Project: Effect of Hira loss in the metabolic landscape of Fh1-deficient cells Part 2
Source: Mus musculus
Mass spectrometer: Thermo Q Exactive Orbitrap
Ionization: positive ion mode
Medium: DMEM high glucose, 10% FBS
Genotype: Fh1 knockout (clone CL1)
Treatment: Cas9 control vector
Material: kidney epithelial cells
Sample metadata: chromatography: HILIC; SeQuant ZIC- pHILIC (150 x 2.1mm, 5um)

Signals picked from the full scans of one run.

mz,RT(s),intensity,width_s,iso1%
779.426,864,2.6e5,8,-
625.005,864,2.3e5,11,-
144.102,867,5.9e5,13,-
189.135,867,1.6e5,10,-
881.494,867,1.2e5,13,-
108.081,869,1.2e5,220,-
188.139,870,1.2e6,11,9
372.216,870,1.6e5,13,-
322.993,870,1.4e5,56,-
341.003,874,2.0e5,46,-
440.096,874,1.5e5,11,-
98.984,876,7.1e5,6,-
362.985,876,1.5e5,52,-
139.050,877,1.1e5,174,-
793.493,878,1.5e5,6,-
455.081,881,8.5e5,10,17
523.998,881,7.3e5,37,-
216.632,881,4.1e5,13,17
477.063,883,1.6e5,9,-
545.981,883,1.6e5,32,-
98.984,886,7.4e5,10,-
183.975,886,1.3e5,56,-
834.892,889,1.2e5,14,-
261.121,891,1.4e5,77,-
98.984,892,7.6e5,6,-
714.891,895,2.1e5,4,-
164.930,895,1.7e5,44,-
240.925,895,1.2e5,46,-
142.948,896,5.8e5,84,-
262.907,896,2.9e5,44,-
714.475,896,1.3e5,15,-
618.198,898,1.3e5,37,-
425.214,900,1.2e5,55,-
354.035,901,1.2e5,47,-
203.007,902,1.7e5,71,-
831.362,902,1.4e5,23,-
98.984,907,7.8e5,14,-
767.104,907,1.2e5,5,-
831.193,910,4.2e5,5,-
270.148,910,2.6e5,38,-
147.105,910,1.7e5,11,-
763.322,910,1.4e5,11,-
172.133,910,1.2e5,161,-
387.030,911,2.4e5,22,-
404.236,911,2.0e5,320,-
670.103,911,1.2e5,8,-
212.081,912,3.1e5,38,-
188.139,912,2.5e5,11,-
399.144,912,2.1e5,27,-
212.112,912,1.4e5,15,-
129.102,914,1.2e6,13,8
340.190,914,6.2e5,14,-
212.064,914,2.0e5,20,-
569.288,914,1.5e5,11,-
142.123,914,1.5e5,221,-
112.076,914,1.4e5,18,-
115.095,914,1.3e5,44,-
101.107,914,1.2e5,14,-
329.159,914,1.2e5,133,-
183.102,914,1.2e5,134,-
129.139,915,6.4e5,15,-
293.218,915,5.6e5,10,-
148.110,915,4.6e5,11,-
831.280,915,3.1e5,9,-
617.947,915,1.8e5,9,-
267.071,915,1.7e5,14,-
212.181,915,1.6e5,6,-
357.253,915,1.5e5,15,-
191.103,915,1.3e5,13,-
144.065,915,1.2e5,150,-
212.075,915,1.2e5,15,-
84.081,916,8.9e5,11,-
212.087,916,5.9e5,39,-
147.107,916,3.8e5,10,-
203.223,916,3.5e5,11,-
289.053,916,3.4e5,18,-
212.109,916,2.6e5,30,-
212.128,916,2.3e5,14,-
212.012,916,2.0e5,10,-
511.155,916,1.9e5,11,-
147.132,916,1.5e5,10,-
714.891,916,1.2e5,9,-
98.984,917,7.9e5,10,-
191.077,917,4.2e5,16,-
128.071,917,2.8e5,27,-
147.120,917,2.8e5,10,-
147.108,917,2.2e5,9,-
112.112,917,1.9e5,15,-
168.069,917,1.2e5,30,-
708.873,919,2.1e5,5,-
212.179,920,2.0e5,32,-
212.008,920,1.5e5,14,-
537.165,920,1.4e5,24,-
405.172,920,1.2e5,22,-
382.200,921,2.1e5,65,-
98.984,923,7.5e5,13,-
315.158,924,7.8e5,62,-
708.945,924,1.4e5,22,-
445.165,925,3.0e5,28,-
212.059,926,2.0e5,37,-
244.140,928,2.8e5,14,-
252.163,929,3.6e5,14,-
831.195,929,1.9e5,18,-
617.823,929,1.4e5,29,-
618.073,929,1.2e5,18,-
831.114,930,2.6e5,37,-
597.294,935,1.7e5,19,-
175.089,935,1.4e5,9,-
150.112,935,1.4e5,297,-
89.060,935,1.3e5,84,-
112.112,937,1.7e5,16,-
129.139,938,5.3e5,15,-
116.071,938,5.0e5,18,-
332.999,938,4.7e5,388,-
763.398,938,3.8e5,6,-
831.029,938,3.1e5,15,-
212.130,938,2.9e5,13,-
70.064,938,1.6e5,6,-
157.108,938,1.6e5,14,-
98.984,939,8.3e5,23,-
158.092,939,7.3e5,15,-
368.196,939,5.7e5,15,-
317.059,939,3.2e5,14,-
127.098,939,2.6e5,15,-
203.223,939,2.6e5,10,-
70.064,939,2.3e5,14,-
219.082,939,2.1e5,15,-
708.657,939,1.6e5,9,-
371.212,939,1.5e5,6,-
220.182,939,1.2e5,172,-
415.036,939,1.2e5,15,-
197.101,940,1.2e6,15,-
175.127,940,8.5e5,15,-
349.230,940,3.7e5,9,-
217.107,940,3.3e5,331,-
175.055,940,3.2e5,13,-
175.131,940,2.5e5,18,-
95.060,940,2.4e5,262,-
826.932,940,1.3e5,6,-
238.115,940,1.2e5,8,-
130.097,942,7.7e5,16,-
295.078,942,3.5e5,15,-
708.945,942,3.3e5,6,-
830.863,942,3.0e5,14,-
139.015,942,2.4e5,389,-
175.184,942,1.7e5,16,-
112.087,942,1.6e5,56,-
175.099,942,1.6e5,10,-
177.123,943,4.6e5,16,-
175.129,943,3.7e5,14,-
361.222,943,1.5e5,130,-
176.989,943,1.2e5,47,-
830.945,944,2.8e5,6,-
767.336,944,1.3e5,13,-
212.127,947,2.2e5,14,-
212.078,947,2.0e5,35,-
144.066,947,1.3e5,125,-
826.934,948,1.7e5,18,-
714.726,948,1.4e5,18,-
708.729,949,3.1e5,10,-
831.196,950,2.0e5,20,-
400.223,950,1.4e5,11,-
763.169,952,1.5e5,8,-
183.102,952,1.2e5,116,-
215.023,954,1.8e5,230,-
709.087,955,1.9e5,10,-
831.277,955,1.3e5,10,-
203.007,957,2.1e5,98,-
763.249,957,1.8e5,11,-
826.849,958,1.2e5,10,-
763.631,958,1.2e5,11,-
157.170,959,4.8e5,274,-
88.076,963,6.9e5,139,-
212.065,963,2.2e5,27,-
617.948,963,1.2e5,18,-
123.040,966,4.7e5,210,-
164.067,968,3.7e5,217,-
763.324,969,2.1e5,27,-
709.015,969,2.1e5,24,-
162.076,969,1.5e5,131,-
98.984,971,7.7e5,8,-
708.943,971,2.3e5,9,-
827.101,971,1.5e5,18,-
156.077,971,1.4e5,79,-
247.227,971,1.3e5,146,-
708.873,972,2.5e5,9,-
212.060,972,1.4e5,13,-
714.642,972,1.3e5,17,-
831.366,973,1.2e5,9,-
183.078,974,1.6e5,282,-
346.031,976,3.5e5,314,-
218.186,977,2.8e5,51,-
354.035,977,1.5e5,110,-
830.946,978,1.5e5,39,-
661.815,978,1.4e5,14,-
139.018,980,2.0e5,240,-
212.118,980,1.9e5,6,-
763.167,981,1.2e5,6,-
98.984,982,8.4e5,14,-
111.067,982,1.7e5,273,-
827.018,983,1.7e5,24,-
348.028,983,1.4e5,153,-
279.159,986,4.6e5,356,-
212.125,986,1.6e5,32,-
111.055,987,1.8e5,300,-
212.112,987,1.2e5,33,-
100.039,987,1.2e5,205,-
212.179,987,1.2e5,60,-
98.984,992,8.2e5,8,-
212.109,995,1.5e5,8,-
287.149,996,1.9e5,117,-
98.984,998,8.2e5,15,-
763.477,999,2.4e5,15,-
763.400,999,1.7e5,24,-
212.127,999,1.5e5,14,-
763.555,999,1.5e5,19,-
709.159,999,1.4e5,13,-
127.087,999,1.2e5,293,-
143.040,1000,1.8e5,108,-
212.064,1004,1.7e5,9,-
661.814,1004,1.3e5,9,-
240.142,1007,3.0e5,320,-
146.081,1008,1.9e5,326,-
330.008,1009,1.2e6,443,-
826.932,1009,1.5e5,9,-
618.073,1009,1.3e5,12,-
462.146,1009,1.3e5,137,-
709.016,1012,2.2e5,8,-
830.944,1012,1.4e5,15,-
831.195,1013,1.8e5,6,-
617.948,1013,1.3e5,4,-
212.106,1014,3.7e5,47,-
332.005,1015,4.0e5,336,-
347.170,1015,3.4e5,314,-
98.984,1017,8.3e5,9,-
111.117,1017,7.4e5,282,-
149.023,1018,5.8e5,333,-
241.154,1018,5.1e5,326,-
212.081,1018,1.6e5,23,-
223.954,1018,1.2e5,92,-
763.632,1019,1.2e5,17,-
276.196,1021,7.0e5,328,21
708.730,1021,1.5e5,6,-
98.984,1022,8.3e5,5,-
174.992,1022,3.2e5,329,-
212.067,1022,1.2e5,14,-
708.800,1023,2.2e5,17,-
826.851,1024,1.2e5,9,-
252.997,1027,8.0e5,391,-
115.075,1028,1.3e5,357,-
262.907,1031,3.0e5,110,-
212.109,1033,1.4e5,37,-
708.943,1033,1.4e5,23,-
98.984,1036,8.4e5,17,-
763.399,1036,1.7e5,9,-
763.555,1036,1.5e5,17,-
830.946,1036,1.4e5,28,-
344.034,1037,3.7e5,329,-
164.136,1037,1.4e5,121,-
142.948,1039,6.5e5,115,-
177.054,1039,2.0e5,220,-
256.165,1039,1.6e5,313,-
236.113,1039,1.4e5,165,-
830.862,1039,1.2e5,10,-
200.172,1041,3.0e5,289,-
275.103,1041,1.3e5,116,-
212.118,1042,1.5e5,29,-
212.060,1044,1.7e5,36,-
172.097,1044,1.5e5,154,-
617.822,1044,1.2e5,20,-
831.028,1045,1.2e5,27,-
288.225,1047,2.8e5,258,-
284.889,1047,1.6e5,34,-
212.131,1047,1.4e5,23,-
212.112,1047,1.2e5,11,-
250.051,1049,4.9e5,93,-
236.073,1049,2.6e5,117,-
254.994,1049,1.5e5,124,-
831.112,1050,1.5e5,19,-
98.984,1053,8.3e5,25,-
253.179,1054,1.7e5,226,-
140.971,1054,1.6e5,28,-
177.112,1054,1.2e5,145,-
164.930,1055,7.6e5,38,-
186.912,1055,4.1e5,9,-
216.066,1055,2.1e5,105,-
186.944,1055,1.4e5,17,-
180.964,1055,1.4e5,9,-
226.936,1055,1.4e5,8,-
306.870,1055,1.2e5,5,-
244.902,1055,1.2e5,9,-
226.904,1056,5.0e5,6,-
266.897,1056,3.8e5,5,-
72.081,1056,2.5e5,19,-
89.107,1056,2.4e5,20,-
180.159,1056,2.1e5,119,-
204.922,1056,1.7e5,15,-
292.908,1056,1.3e5,10,-
425.214,1058,2.1e5,111,-
261.121,1059,2.2e5,105,-
152.128,1059,1.5e5,124,-
405.199,1060,1.7e5,13,-
112.112,1061,2.4e5,61,-
136.022,1063,4.3e5,387,-
273.167,1063,3.8e5,34,-
256.059,1063,2.6e5,15,-
252.025,1063,2.5e5,7,-
763.476,1063,1.9e5,9,-
201.110,1063,1.2e5,6,-
166.975,1064,5.8e5,11,-
296.051,1064,2.4e5,11,-
253.059,1064,2.2e5,12,-
173.078,1064,1.9e5,22,-
215.125,1065,6.0e5,31,-
168.923,1065,2.1e5,11,-
213.110,1065,1.9e5,22,-
235.016,1066,2.3e5,7,-
106.972,1068,1.0e6,21,-
350.987,1068,7.7e5,21,-
128.965,1068,6.9e5,11,-
128.912,1068,6.5e5,10,-
128.943,1068,5.8e5,7,-
98.984,1068,4.5e5,6,-
234.957,1068,3.2e5,16,-
274.959,1068,2.2e5,16,-
168.969,1068,1.9e5,12,-
234.898,1068,1.7e5,9,-
169.949,1069,9.5e5,20,-
382.878,1069,7.0e5,15,-
539.847,1069,5.7e5,15,-
509.850,1069,5.4e5,16,-
633.349,1069,4.3e5,8,-
594.802,1069,4.1e5,11,-
356.914,1069,3.3e5,5,-
770.813,1069,3.1e5,14,-
833.785,1070,1.1e6,14,-
169.980,1070,1.0e6,21,-
274.897,1070,7.5e5,16,-
812.304,1070,6.9e5,5,66
528.887,1070,6.1e5,15,-
168.938,1070,6.0e5,12,-
128.941,1070,5.6e5,16,-
561.828,1070,5.5e5,15,-
298.922,1070,4.8e5,15,-
128.934,1070,4.5e5,10,-
611.868,1070,4.3e5,19,-
728.321,1070,4.1e5,14,-
783.778,1070,3.8e5,6,-
708.312,1070,3.8e5,6,-
128.996,1070,3.3e5,12,-
834.285,1070,3.3e5,5,-
582.339,1070,1.7e5,10,-
142.967,1070,1.6e5,16,-
888.742,1070,1.6e5,9,-
209.942,1070,1.5e5,18,-
72.757,1070,1.5e5,16,-
581.838,1071,1.2e6,12,-
128.992,1071,1.1e6,10,-
718.801,1071,1.1e6,13,-
342.886,1071,9.7e5,17,-
128.971,1071,9.5e5,9,-
875.775,1071,8.7e5,11,-
170.950,1071,7.2e5,19,-
813.775,1071,6.3e5,13,-
697.321,1071,6.1e5,12,-
603.819,1071,6.0e5,14,-
751.774,1071,5.2e5,6,-
855.766,1071,4.8e5,11,-
583.810,1071,4.5e5,11,-
526.831,1071,4.2e5,18,-
815.747,1071,3.9e5,10,-
762.766,1071,3.6e5,9,-
499.827,1071,3.6e5,10,-
792.294,1071,3.2e5,15,-
292.920,1071,2.8e5,10,-
877.747,1071,1.7e5,10,-
72.758,1071,1.5e5,14,-
477.847,1071,1.4e5,8,-
79.647,1071,1.4e5,16,-
79.646,1071,1.2e5,15,-
128.945,1073,1.3e6,14,-
749.802,1073,1.3e6,13,25
601.847,1073,1.3e6,14,-
623.829,1073,1.3e6,13,-
634.820,1073,8.0e5,14,-
645.810,1073,7.6e5,13,-
102.974,1073,6.9e5,16,-
771.783,1073,6.5e5,14,-
667.792,1073,6.3e5,9,-
770.313,1073,6.2e5,11,-
831.810,1073,6.0e5,12,-
519.837,1073,5.4e5,10,-
896.285,1073,5.1e5,8,-
865.285,1073,5.0e5,9,-
625.803,1073,4.9e5,11,-
302.905,1073,4.8e5,11,-
843.303,1073,4.6e5,13,-
886.764,1073,4.5e5,10,-
317.916,1073,3.9e5,16,-
885.295,1073,3.7e5,13,-
